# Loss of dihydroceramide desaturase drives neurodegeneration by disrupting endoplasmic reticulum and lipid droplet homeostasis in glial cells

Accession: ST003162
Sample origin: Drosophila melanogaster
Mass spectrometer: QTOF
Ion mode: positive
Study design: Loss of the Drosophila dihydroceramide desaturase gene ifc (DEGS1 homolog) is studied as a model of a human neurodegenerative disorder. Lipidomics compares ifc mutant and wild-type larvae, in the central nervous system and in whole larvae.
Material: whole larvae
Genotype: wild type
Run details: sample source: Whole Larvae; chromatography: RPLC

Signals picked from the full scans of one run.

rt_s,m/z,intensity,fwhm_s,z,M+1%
348,600.469,1.1e5,6,1,32
354,556.442,1.0e5,5,1,31
356,439.390,1.3e4,7,1,29
358,480.309,5.0e4,6,1,23
361,512.416,9.0e4,6,1,26
361,543.343,2.4e4,6,-,-
361,558.379,3.5e4,6,1,37
361,544.358,1.6e4,6,1,32
362,502.317,2.9e5,5,1,29
362,485.290,1.3e5,5,1,30
362,586.411,1.3e5,6,1,38
362,572.395,7.7e4,6,1,35
362,529.327,5.2e4,6,1,34
362,507.272,2.1e4,6,1,32
362,523.246,2.5e4,6,1,32
368,468.390,7.6e4,6,1,25
369,672.525,1.1e4,11,1,39
374,424.364,7.2e4,6,1,25
381,380.338,1.1e5,6,1,22
381,363.311,3.3e4,6,1,22
382,385.293,2.0e4,5,1,26
387,412.306,1.8e4,6,1,28
389,319.285,4.1e4,6,1,22
389,341.266,1.3e4,6,1,24
389,336.311,8.8e4,6,1,19
396,275.258,3.7e4,5,1,19
396,292.285,2.3e4,5,1,22
396,297.241,1.6e4,6,1,20
401,280.264,1.6e4,6,1,25
405,463.131,1.1e4,5,1,41
409,730.567,1.6e4,12,1,43
421,428.374,2.7e5,7,1,26
448,788.609,2.4e4,13,1,46
454,804.604,1.7e4,6,1,45
455,654.333,1.7e5,5,1,35
455,738.426,9.0e4,5,1,38
455,637.305,4.6e4,5,1,37
455,724.410,3.4e4,6,1,40
455,681.343,2.2e4,6,1,40
455,659.287,2.1e4,5,1,35
456,675.261,1.2e4,6,1,36
460,760.578,2.6e4,6,1,38
467,716.552,3.5e4,6,1,42
471,256.264,1.3e4,6,1,22
474,672.525,3.7e4,6,1,37
482,628.499,3.8e4,6,1,34
484,846.651,3.0e4,12,1,46
489,584.473,3.2e4,6,1,36
491,442.389,1.2e4,8,1,27
498,540.447,2.7e4,6,1,29
505,282.280,8.6e4,6,1,20
507,496.421,2.1e4,6,1,32
514,353.267,1.8e4,7,1,24
515,691.530,2.6e4,5,1,41
515,686.574,1.9e4,4,1,40
516,452.395,2.3e4,6,1,28
519,904.693,3.7e4,13,1,47
520,461.365,1.1e4,12,2,58
526,408.369,2.5e4,6,1,21
537,364.342,2.1e4,6,1,21
548,554.176,1.8e4,6,1,50
550,963.738,1.9e4,13,-,-
552,962.735,3.7e4,12,-,-
552,490.385,2.4e4,12,2,53
561,456.405,1.0e5,8,1,30
581,1020.777,3.5e4,12,1,58
582,519.406,3.8e4,13,2,56
610,1078.818,3.3e4,12,1,56
610,548.427,5.2e4,13,2,64
613,455.334,1.2e4,7,1,26
621,1598.554,2.1e4,7,2,141
634,1136.861,2.5e4,12,1,64
634,577.448,6.5e4,12,2,67
647,637.469,1.2e4,6,2,67
657,606.469,6.3e4,14,2,71
659,1194.902,2.2e4,11,1,65
660,747.593,1.1e5,6,1,41
660,742.638,9.1e4,6,1,42
660,763.566,1.7e4,6,1,50
660,769.648,1.2e4,7,1,48
661,376.342,3.6e4,6,1,26
661,359.316,3.3e4,7,1,24
661,746.595,2.2e4,6,-,-
661,741.639,1.9e4,6,-,-
661,739.606,1.5e4,7,1,42
661,381.298,5.1e4,7,1,24
677,628.195,1.9e4,5,1,56
681,635.490,8.2e4,13,2,73
681,1252.944,1.3e4,12,1,67
691,648.460,1.9e4,8,1,35
694,484.436,1.9e4,8,1,32
697,391.284,1.3e4,6,1,26
700,664.511,8.0e4,12,2,76
718,693.532,7.6e4,12,2,79
722,674.476,2.6e4,7,1,39
732,568.427,1.2e4,8,1,52
736,722.553,6.1e4,13,2,81
737,674.476,3.9e4,7,1,41
742,659.266,1.3e4,6,1,37
742,679.364,1.2e4,7,1,48
